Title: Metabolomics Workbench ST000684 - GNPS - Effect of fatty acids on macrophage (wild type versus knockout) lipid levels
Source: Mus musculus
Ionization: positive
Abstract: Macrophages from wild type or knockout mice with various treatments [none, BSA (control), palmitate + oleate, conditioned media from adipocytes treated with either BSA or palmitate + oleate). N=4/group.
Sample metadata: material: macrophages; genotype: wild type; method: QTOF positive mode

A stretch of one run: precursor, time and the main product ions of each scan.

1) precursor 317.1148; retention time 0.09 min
**abundant, above 40% of base peak** 317.1160	256.9631
**low abundance, below 10%** 282.2520	214.9489	282.2094	98.9739	300.2599	88.1127	154.9195	196.9155	257.9665	257.2621	194.9167	300.1880

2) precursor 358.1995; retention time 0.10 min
**abundant, above 40% of base peak** 341.0943	256.9627
**less abundant, 10-40%** 358.1956
**low abundance, below 10%** 341.2641	152.0598	149.0245	228.0915	313.1449	297.9955	88.1115	341.3124	323.1758	298.9529	341.2161

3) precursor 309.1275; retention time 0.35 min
**abundant, above 40% of base peak** 309.1230
**less abundant, 10-40%** 174.0556	128.0508
**low abundance, below 10%** 263.1172	177.0996	136.0732	91.0535	100.0381	146.0604	164.0501	59.0616	292.0968	113.0280	147.0222

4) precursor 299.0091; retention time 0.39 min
**abundant, above 40% of base peak** 135.0018	299.0067
**less abundant, 10-40%** 217.0797
**low abundance, below 10%** 217.0047	187.0001	130.9383	217.1093	175.0707	255.1368	243.0636	104.9921	282.2075	239.1371	267.1198

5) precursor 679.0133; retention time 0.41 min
**abundant, above 40% of base peak** 679.0234	515.0179	433.0009
**less abundant, 10-40%** 268.9983	597.0124	186.9952	401.1597	319.1099	619.3062
**low abundance, below 10%** 401.2249	597.2353	401.1266	360.9668	366.9664

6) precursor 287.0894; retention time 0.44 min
**abundant, above 40% of base peak** 255.1136	59.0623	270.1799	242.9591	252.1578	269.1754
**less abundant, 10-40%** 270.1321	203.1399	204.9684	223.1002	237.1553	205.0400	214.0808	177.1366

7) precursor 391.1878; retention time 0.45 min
**abundant, above 40% of base peak** 374.2454	149.0228
**low abundance, below 10%** 167.0337	279.1584	300.1718	309.1398	291.1718	374.1882	59.0640	356.2401	331.1084	314.1674	309.2022	207.1080

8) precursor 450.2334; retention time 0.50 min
**abundant, above 40% of base peak** 433.2076	450.2354
**less abundant, 10-40%** 155.0676
**low abundance, below 10%** 74.0984	415.2298	377.2600	217.1053	389.1713	173.0844	432.2895	389.1901	75.1022	433.2858	127.0771

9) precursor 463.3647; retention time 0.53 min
**abundant, above 40% of base peak** 463.3640	88.1124
**less abundant, 10-40%** 376.2603

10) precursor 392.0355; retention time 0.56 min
**abundant, above 40% of base peak** 375.2502	376.2597	149.0225
**less abundant, 10-40%** 150.0278	279.1621	357.1945	332.2256	357.2260	145.0713	374.2598	311.2235	309.1678
**low abundance, below 10%** 291.1721	375.1909

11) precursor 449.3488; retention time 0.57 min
**abundant, above 40% of base peak** 449.3495
**less abundant, 10-40%** 74.0974	376.2586
**low abundance, below 10%** 389.1672	432.1731

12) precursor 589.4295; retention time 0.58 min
**abundant, above 40% of base peak** 589.4300	214.1788
**less abundant, 10-40%** 154.1217
**low abundance, below 10%** 376.2607	196.1681	573.1804	376.2805	214.1507	155.1056	409.1528	175.1228	172.1243	554.3666	529.1490

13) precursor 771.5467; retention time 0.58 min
**abundant, above 40% of base peak** 377.2628	378.2666	771.5449	395.2921	394.2893	376.2601	379.2683
**less abundant, 10-40%** 396.2954	393.2863	754.5215
**low abundance, below 10%** 398.2321	583.8610	437.1943	409.1636

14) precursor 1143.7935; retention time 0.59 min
**abundant, above 40% of base peak** 393.2871	768.5405	376.2601
**less abundant, 10-40%** 1143.7917	751.5134
**low abundance, below 10%** 769.5394

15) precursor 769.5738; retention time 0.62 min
**abundant, above 40% of base peak** 376.2588	377.2625	394.2895	393.2860
**less abundant, 10-40%** 752.5168
**low abundance, below 10%** 375.0654	376.0662	302.1865

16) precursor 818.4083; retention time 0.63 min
**abundant, above 40% of base peak** 415.2113	432.2361	818.4189
**less abundant, 10-40%** 387.1807	404.2039
**low abundance, below 10%** 633.5765	119.0859	376.2659	267.1194	377.2619	281.1348	774.9866	443.2639	438.1988

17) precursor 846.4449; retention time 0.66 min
**abundant, above 40% of base peak** 415.2129	432.2390
**less abundant, 10-40%** 846.4467
**low abundance, below 10%** 119.0854	281.1380	135.0818	397.2013

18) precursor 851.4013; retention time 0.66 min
**abundant, above 40% of base peak** 437.1937
**less abundant, 10-40%** 851.4003	476.3645
**low abundance, below 10%** 475.3636

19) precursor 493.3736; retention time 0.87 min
**abundant, above 40% of base peak** 493.3752
**less abundant, 10-40%** 476.3012	102.1277	364.1731	351.1363
**low abundance, below 10%** 374.2458	363.1764	307.1081	476.3391	392.2458	433.1431	420.2287	420.2447	452.2130

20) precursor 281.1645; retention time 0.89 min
**abundant, above 40% of base peak** 151.0271	150.0258	149.0225
**less abundant, 10-40%** 281.1633	207.0907	206.0891
**low abundance, below 10%** 205.0854	263.2334	123.0342	121.0291	122.0321	155.0722	263.2031	198.1178

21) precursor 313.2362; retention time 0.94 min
**abundant, above 40% of base peak** 149.0229	91.0545
**less abundant, 10-40%** 205.0852
**low abundance, below 10%** 239.0717	65.0397	121.0283

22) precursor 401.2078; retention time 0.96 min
**abundant, above 40% of base peak** 401.2071	59.0626
**less abundant, 10-40%** 88.1129
**low abundance, below 10%** 89.1168	296.9565	281.1526	384.2839	352.2506	334.2580

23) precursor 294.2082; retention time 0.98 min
**abundant, above 40% of base peak** 221.1172	161.0959	294.2089
**less abundant, 10-40%** 203.1068	277.1806	277.2361	165.0543	179.1066
**low abundance, below 10%** 175.1078	133.0986	151.0961	89.0600	146.0721	193.1227

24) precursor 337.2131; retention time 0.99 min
**abundant, above 40% of base peak** 337.2172	59.0631
**low abundance, below 10%** 216.9576	305.2172	279.0947	253.1374	254.1547	216.9470	236.1398	319.2140	207.0984	279.0842	319.2655	277.1893

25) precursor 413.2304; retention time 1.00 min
**abundant, above 40% of base peak** 313.1330	395.2919	101.1114	301.1480	59.0638
**less abundant, 10-40%** 100.1110	115.0764	378.2821	138.9818	161.1351	101.0733	385.3086	173.0998	147.1148

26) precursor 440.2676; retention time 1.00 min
**abundant, above 40% of base peak** 440.2739
**less abundant, 10-40%** 423.2408	198.9890	180.9774	311.1181	423.3260
**low abundance, below 10%** 113.1337	71.0868	57.0732	422.2729	405.2913	387.3239	88.1133	339.2144

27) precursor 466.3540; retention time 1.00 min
**abundant, above 40% of base peak** 449.3286	466.3544
**less abundant, 10-40%** 431.3181	385.3135	275.2374	293.2501	413.3057	367.3006
**low abundance, below 10%** 403.3141	386.2939	263.2396	403.3394	395.2835	303.2255

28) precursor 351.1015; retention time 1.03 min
**abundant, above 40% of base peak** 351.0977
**less abundant, 10-40%** 319.2252
**low abundance, below 10%** 277.0822	333.2789	334.2729	193.0598	193.0746	333.2415	268.8959	151.0973	233.0621	127.0881	84.0864	333.3072

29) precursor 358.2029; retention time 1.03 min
**abundant, above 40% of base peak** 358.2012	341.0943
**less abundant, 10-40%** 256.9627	313.1402	149.0209	205.0845	309.2079
**low abundance, below 10%** 281.2087	341.2619	309.2392	91.0541	59.0620	253.1429	263.2357

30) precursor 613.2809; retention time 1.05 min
**abundant, above 40% of base peak** 335.1252
**less abundant, 10-40%** 613.2827	301.1399
**low abundance, below 10%** 274.2743	335.2410	334.0656

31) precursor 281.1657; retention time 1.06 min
**abundant, above 40% of base peak** 151.0283	150.0254	149.0226
**less abundant, 10-40%** 281.1668	207.0901
**low abundance, below 10%** 206.0897	263.2385	57.0704	263.2016	122.0308	121.0282	123.0356	205.0854	245.2214

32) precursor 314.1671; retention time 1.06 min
**abundant, above 40% of base peak** 149.0228	91.0543	150.0260	92.0579
**less abundant, 10-40%** 206.0887	297.2405	279.2323	205.0855
**low abundance, below 10%** 255.2320	240.0727	261.2182	121.0290	251.2338	233.2258

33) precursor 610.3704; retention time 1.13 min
**abundant, above 40% of base peak** 610.3712
**less abundant, 10-40%** 184.0723
**low abundance, below 10%** 280.2652	355.0705	314.1471	495.4331	592.3338	469.3316	298.2750	340.1248	469.3126	124.9950	427.3071	575.3099

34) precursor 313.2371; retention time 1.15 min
**abundant, above 40% of base peak** 149.0227	91.0547
**less abundant, 10-40%** 205.0849	313.2324
**low abundance, below 10%** 239.0695	295.2245	281.2090	65.0408	121.0277	295.2662	296.1997	263.2000	296.1510	253.2153

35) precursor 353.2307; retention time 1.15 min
**abundant, above 40% of base peak** 353.2333
**less abundant, 10-40%** 321.2379	336.2919	74.0972	196.1327	303.2330
**low abundance, below 10%** 335.2645	336.3273	59.0624	279.1952	237.1141	336.1746	335.1816	169.1033

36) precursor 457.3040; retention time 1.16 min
**abundant, above 40% of base peak** 59.0631	337.2046
**less abundant, 10-40%** 399.2563	439.3497	440.2565
**low abundance, below 10%** 101.1037	249.0868	298.0668	180.9779	423.2659	354.9801	353.0229	299.1509	249.0975

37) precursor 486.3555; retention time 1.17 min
**abundant, above 40% of base peak** 486.3554
**less abundant, 10-40%** 88.1133
**low abundance, below 10%** 360.2167	399.2496	451.3511	469.3255	469.3805	419.3263	59.0619	401.3026	383.1071	425.9328	399.2277	299.1595

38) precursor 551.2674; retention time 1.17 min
**abundant, above 40% of base peak** 551.2675
**less abundant, 10-40%** 59.0632
**low abundance, below 10%** 534.2454	272.2542	273.2621	534.2825	301.1389	133.0849	410.2827	89.0615	273.1069	119.0473

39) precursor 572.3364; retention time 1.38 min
**abundant, above 40% of base peak** 572.3389
**less abundant, 10-40%** 184.0717
**low abundance, below 10%** 185.0729	570.5026	425.3239	387.2893	529.2250	124.9990	327.1877	554.3469	361.2775	286.1125	149.0177	511.2315

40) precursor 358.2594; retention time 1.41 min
**abundant, above 40% of base peak** 309.2053	341.0942	281.2130
**less abundant, 10-40%** 358.2634	256.9653	221.1176	253.1431	341.2717	300.2901	193.1195	309.2450	291.2327
**low abundance, below 10%** 249.1824	323.2962

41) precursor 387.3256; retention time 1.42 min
**abundant, above 40% of base peak** 387.3230	267.1604	327.0796
**less abundant, 10-40%** 370.1204	327.1826	59.0636	267.1749	173.1296
**low abundance, below 10%** 328.0856	285.1711	184.0723	370.2591	300.2782	215.1376

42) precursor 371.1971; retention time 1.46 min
**abundant, above 40% of base peak** 59.0630
**less abundant, 10-40%** 282.2759	353.3081
**low abundance, below 10%** 129.0543	354.3254	147.0691	88.1115	335.2893	123.1152	353.2645	289.1473	251.1840	111.0451	354.3550

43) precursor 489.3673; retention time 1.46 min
**abundant, above 40% of base peak** 489.3684
**less abundant, 10-40%** 392.3514	409.3766	392.3276	59.0618
**low abundance, below 10%** 445.1334	472.2966	471.3409	195.1179	428.9659	391.3360	211.0657	413.2925	209.0765

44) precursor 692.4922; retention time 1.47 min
**abundant, above 40% of base peak** 692.4838
**less abundant, 10-40%** 397.3092	414.3390	577.5215
**low abundance, below 10%** 184.0727	379.2995	675.4763	283.2390	518.3296	674.3934	161.1369	675.4445	413.2780	551.3728

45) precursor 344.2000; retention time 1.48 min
**abundant, above 40% of base peak** 327.0805	344.2034
**less abundant, 10-40%** 119.0856	309.2782	327.2533	327.0128	226.1196	295.2231
**low abundance, below 10%** 327.2924	251.0016	277.2155	215.0218	98.9846	91.0530

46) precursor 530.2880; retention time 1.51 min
**abundant, above 40% of base peak** 530.2913	389.2715
**low abundance, below 10%** 471.2482	269.2291	103.0378	203.1828	119.0867	157.0473	330.2828	133.1022	388.2932	387.2757	225.1161	279.1606

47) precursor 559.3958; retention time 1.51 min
**abundant, above 40% of base peak** 559.3965
**less abundant, 10-40%** 59.0630
**low abundance, below 10%** 418.3008	301.1530	416.2927	439.3464	557.6151	524.4091	281.2927	300.1503	133.0807	471.2052	439.1317	415.2567

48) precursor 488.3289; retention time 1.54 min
**abundant, above 40% of base peak** 391.3383	408.3734
**low abundance, below 10%** 133.0860	195.1196	411.2704	209.0877	442.3695	403.3148	89.0618	453.3673	429.2404	357.3195	88.1089	471.3651

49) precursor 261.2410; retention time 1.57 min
**abundant, above 40% of base peak** 98.9764
**less abundant, 10-40%** 99.9782	160.0358	140.0032	158.9948	159.0339	141.0115	201.0602	160.0009	201.0253
**low abundance, below 10%** 71.0836	200.0537	261.2388	159.0063

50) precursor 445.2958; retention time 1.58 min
**abundant, above 40% of base peak** 301.2162	445.2957
**less abundant, 10-40%** 319.2269
**low abundance, below 10%** 149.1313	205.1916	59.0622	191.1042	135.1168	427.3275	410.3396	109.1028	121.1022	233.1507	205.1182

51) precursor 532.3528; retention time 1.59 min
**abundant, above 40% of base peak** 435.3738	532.3450	452.3924	391.2873
**less abundant, 10-40%** 88.1120	497.3939
**low abundance, below 10%** 254.1588	374.2090	515.2953	239.1433	89.0587	473.2661	245.1484	515.3979

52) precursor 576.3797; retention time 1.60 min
**abundant, above 40% of base peak** 496.4190	479.3943	518.3285
**less abundant, 10-40%** 459.2520	280.1618	281.1646	149.0234	279.1616	435.3250
**low abundance, below 10%** 205.0842	184.0737	206.0887	150.0260	133.0863

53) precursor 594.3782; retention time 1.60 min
**abundant, above 40% of base peak** 594.3718
**less abundant, 10-40%** 184.0725
**low abundance, below 10%** 534.2905	478.2642	535.2779	419.1808	104.1070	475.2082	577.3799	397.3070	453.3212	535.2227	162.9468	431.1824

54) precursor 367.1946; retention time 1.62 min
**abundant, above 40% of base peak** 367.1942
**less abundant, 10-40%** 88.1125
**low abundance, below 10%** 89.1152	322.3119	219.0717	88.0737	191.0403	179.0378	301.1434	105.0011	259.1029	133.0326	349.3268	192.0444

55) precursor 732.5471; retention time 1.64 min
**abundant, above 40% of base peak** 732.5461
**less abundant, 10-40%** 184.0721
**low abundance, below 10%** 715.5074	547.3300	714.4348	674.3997	714.3679	454.3050	715.4047	544.3264	714.4020	549.3365	714.4558	177.1119

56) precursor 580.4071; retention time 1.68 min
**abundant, above 40% of base peak** 522.3571	301.1414
**less abundant, 10-40%** 302.1456	184.0726
**low abundance, below 10%** 504.3451	301.2953	283.2809	439.3083	302.3001	104.1072	492.2415	438.2983	417.3361	284.2826

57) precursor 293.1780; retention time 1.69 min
**abundant, above 40% of base peak** 293.1796
**low abundance, below 10%** 275.2379	210.1596	210.1266	237.1075	192.1095	149.0945	237.1253	257.2041	251.1556	149.0195	109.0713	262.1007	97.9669

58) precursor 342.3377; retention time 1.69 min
**abundant, above 40% of base peak** 301.1400	283.2604	342.3354
**low abundance, below 10%** 325.2704	307.2767	301.0730	325.2265	88.1123	300.1771	324.2954	310.2461	278.2245	240.9827

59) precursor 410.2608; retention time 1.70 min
**abundant, above 40% of base peak** 410.2615	393.2281	135.0107
**less abundant, 10-40%** 207.0352	120.9951	361.2121	132.1388	375.2943	351.2260	225.0385	102.9844
**low abundance, below 10%** 393.2713	393.3152	59.0632

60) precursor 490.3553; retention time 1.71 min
**abundant, above 40% of base peak** 490.3546	301.2191
**less abundant, 10-40%** 319.2307
**low abundance, below 10%** 455.3265	59.0624	473.3453	149.1347	346.2673	285.2457	473.3059	233.1660	445.3035	215.1413	199.1015

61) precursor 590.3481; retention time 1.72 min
**abundant, above 40% of base peak** 590.3450
**less abundant, 10-40%** 493.4082	510.4397
**low abundance, below 10%** 486.1529	449.3315	555.3300	510.4623	573.3979	312.2673	447.2611	184.0691	532.3665	530.1446	573.4100

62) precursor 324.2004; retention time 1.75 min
**abundant, above 40% of base peak** 149.0227	279.1585
**less abundant, 10-40%** 205.0851	307.2575
**low abundance, below 10%** 282.1808	223.1091	279.0911	289.1721	181.0596	139.0142	133.1010	113.0605	289.2664	121.0237

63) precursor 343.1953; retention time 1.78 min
**abundant, above 40% of base peak** 343.1941
**less abundant, 10-40%** 284.2648	302.1450
**low abundance, below 10%** 282.2784	283.2651	163.0756	301.1390	326.3045	326.2788	325.1891	105.0359	59.0610	205.0515	105.0045

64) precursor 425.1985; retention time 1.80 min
**abundant, above 40% of base peak** 425.1963
**less abundant, 10-40%** 408.3388
**low abundance, below 10%** 239.1505	407.3501	240.1555	408.2520	408.2812	149.0260	89.0620	407.3286	383.1848	322.3117	177.1126	258.2516

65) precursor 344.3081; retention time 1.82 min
**abundant, above 40% of base peak** 344.3108	327.0779
**less abundant, 10-40%** 327.0102	327.2564
**low abundance, below 10%** 268.2981	327.2079	309.2459	250.9947	326.2964	303.1465	251.0487	285.2641	326.3137	98.9842

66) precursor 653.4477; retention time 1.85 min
**abundant, above 40% of base peak** 349.2122
**less abundant, 10-40%** 515.3967
**low abundance, below 10%** 635.3914	538.5212	595.3905	593.3995	468.3728	549.3000	184.0708	467.2821	533.3547	593.3650	636.3927	595.3016

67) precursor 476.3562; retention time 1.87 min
**abundant, above 40% of base peak** 441.3189	476.3511	313.2754
**less abundant, 10-40%** 459.2690	420.2405	432.2563	459.3101	393.2213	399.3083	398.2978
**low abundance, below 10%** 203.0934	364.1801	357.1768	344.1999

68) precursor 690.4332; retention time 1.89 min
**abundant, above 40% of base peak** 690.4321
**less abundant, 10-40%** 630.3068	184.0724
**low abundance, below 10%** 632.3928	575.5090	672.4025	527.2141	532.3521	672.3676	672.4250	527.1915	505.3870	570.2926	631.3566

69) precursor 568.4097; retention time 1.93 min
**abundant, above 40% of base peak** 510.3558
**less abundant, 10-40%** 568.4072	184.0722
**low abundance, below 10%** 492.3465	104.1073

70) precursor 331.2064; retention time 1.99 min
**abundant, above 40% of base peak** 314.1492	149.0205	331.2112	91.0538	150.0285	92.0569
**less abundant, 10-40%** 314.2805	316.1754	206.0869	205.0874	98.9829
**low abundance, below 10%** 59.0683	313.2809	119.0877

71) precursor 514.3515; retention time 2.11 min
**abundant, above 40% of base peak** 514.3535
**less abundant, 10-40%** 453.2979	471.3110
**low abundance, below 10%** 113.0597	247.1320	229.0485	497.3864	455.3072	479.3835	291.1602	155.0099	454.2984	496.3547	496.3282

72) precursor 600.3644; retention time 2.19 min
**abundant, above 40% of base peak** 184.0734	557.2848	415.2553
**less abundant, 10-40%** 541.2914	459.3137	360.1211	583.4455	133.0831	390.2768
**low abundance, below 10%** 582.3868	311.2945	582.2786	177.1086	211.0942

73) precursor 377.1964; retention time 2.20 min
**abundant, above 40% of base peak** 295.1942	377.1974
**low abundance, below 10%** 336.2194	256.9652	317.1842	261.0451	217.0539	294.2298	294.1543

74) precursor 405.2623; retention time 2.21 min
**abundant, above 40% of base peak** 345.2113
**less abundant, 10-40%** 313.2522
**low abundance, below 10%** 387.2918	387.3221	145.1019	295.2414	345.2984	345.2709	59.0640	387.2749	121.0987	201.1666	173.1307	189.1668

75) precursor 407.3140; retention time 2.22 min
**abundant, above 40% of base peak** 407.3092
**low abundance, below 10%** 335.1869	375.2892	347.2130	129.1055	59.0618	129.1353	135.1174	389.2968	366.1532	349.2727	347.2270	333.2491	326.2937

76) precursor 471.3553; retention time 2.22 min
**abundant, above 40% of base peak** 310.1703
**less abundant, 10-40%** 345.2288	351.1990	344.2300	370.2209	343.2257	411.2296	453.1797	370.1859	453.3050	411.2047
**low abundance, below 10%** 311.1661	436.3728	436.3528

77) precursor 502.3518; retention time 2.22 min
**abundant, above 40% of base peak** 442.2955	485.3458
**less abundant, 10-40%** 361.2806	382.2100	211.2062	467.3815	169.1581	485.3779	461.3336	443.2569	435.3421	359.2083	442.3594	472.7689

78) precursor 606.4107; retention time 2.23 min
**abundant, above 40% of base peak** 606.4041
**less abundant, 10-40%** 184.0733
**low abundance, below 10%** 546.3486	465.3549	453.3585	546.3141	588.3805	447.3417	487.2831	526.4567	487.2628	339.2957	588.3489	86.0975

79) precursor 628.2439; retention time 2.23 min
**abundant, above 40% of base peak** 628.2449
**less abundant, 10-40%** 569.3199	546.3518
**low abundance, below 10%** 445.3315	268.2978	516.2803	487.2860	465.2358	518.2698	585.3220	518.2880	568.3333	415.2582	610.3466

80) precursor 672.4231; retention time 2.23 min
**abundant, above 40% of base peak** 672.4148
**less abundant, 10-40%** 552.4366	489.3531	295.1949
**low abundance, below 10%** 613.3479	296.1981	612.4637	551.4387	184.0734	655.5024	612.5042	459.2831	356.2214	654.3856

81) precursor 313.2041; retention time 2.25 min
**abundant, above 40% of base peak** 149.0231	295.1954	91.0554
**less abundant, 10-40%** 205.0868
**low abundance, below 10%** 239.0791	65.0409	222.1279	277.2243	295.3216	69.0770	59.0649	121.0274	296.2011	123.0372

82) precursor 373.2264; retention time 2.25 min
**abundant, above 40% of base peak** 295.1947
**less abundant, 10-40%** 338.2820	313.2112	264.2393	356.3074	246.2288	59.0625	315.1620	355.2467	338.3130
**low abundance, below 10%** 332.2903	306.2491	356.1139	355.1920

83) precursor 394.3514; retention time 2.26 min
**abundant, above 40% of base peak** 377.3273	394.3483
**less abundant, 10-40%** 195.1215	295.1956	377.2635
**low abundance, below 10%** 89.0591	353.2379	133.0850	177.1120	151.0961	376.3226	311.1583	71.0837	69.0700

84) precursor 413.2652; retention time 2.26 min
**abundant, above 40% of base peak** 413.2668
**less abundant, 10-40%** 295.1960
**low abundance, below 10%** 395.2940	355.2295	353.2423	301.1404	353.2133	367.3050	59.0647	173.0952	133.1038	377.2752	227.1498	131.0843

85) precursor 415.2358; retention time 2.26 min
**abundant, above 40% of base peak** 295.1956
**less abundant, 10-40%** 355.2169
**low abundance, below 10%** 397.3131	415.2367	313.2078	379.2958	296.1934

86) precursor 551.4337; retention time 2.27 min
**abundant, above 40% of base peak** 295.1956	551.4355
**less abundant, 10-40%** 469.2946
**low abundance, below 10%** 343.2242	439.2970	294.2634	184.0769	491.2692	273.1037	519.3407	365.2587

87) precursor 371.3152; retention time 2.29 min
**abundant, above 40% of base peak** 59.0633
**less abundant, 10-40%** 313.1671	336.2925	354.3213	354.2957	129.0518	157.0871
**low abundance, below 10%** 170.9988	353.3138	111.0422	330.1840	123.1201	270.1365	101.0270

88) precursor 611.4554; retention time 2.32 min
**abundant, above 40% of base peak** 524.3741	551.4346	295.1942
**less abundant, 10-40%** 611.4632	184.0744
**low abundance, below 10%** 506.3778	426.3340	355.2195	333.2342	470.3321	567.3331	296.2014	593.3117	594.3980

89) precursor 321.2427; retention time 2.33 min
**abundant, above 40% of base peak** 321.2456	303.2349
**less abundant, 10-40%** 304.2359	95.0871
**low abundance, below 10%** 247.1659	149.0226	147.1190	238.1603	207.2082	219.1735	123.1175	109.1034	177.0885	191.1099

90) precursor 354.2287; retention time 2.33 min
**abundant, above 40% of base peak** 295.1923	354.2265
**less abundant, 10-40%** 337.3105	319.2997	253.1597	337.3303
**low abundance, below 10%** 103.0766	301.2846	336.2853	252.1658	101.0603	88.1177	337.2346	83.0881

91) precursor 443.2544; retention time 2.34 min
**abundant, above 40% of base peak** 443.2559
**less abundant, 10-40%** 408.2711	408.3510	390.3381
**low abundance, below 10%** 59.0631	301.1377	426.3452	323.2351	382.9239	402.2022	426.2388	426.3670	383.2183	323.2051
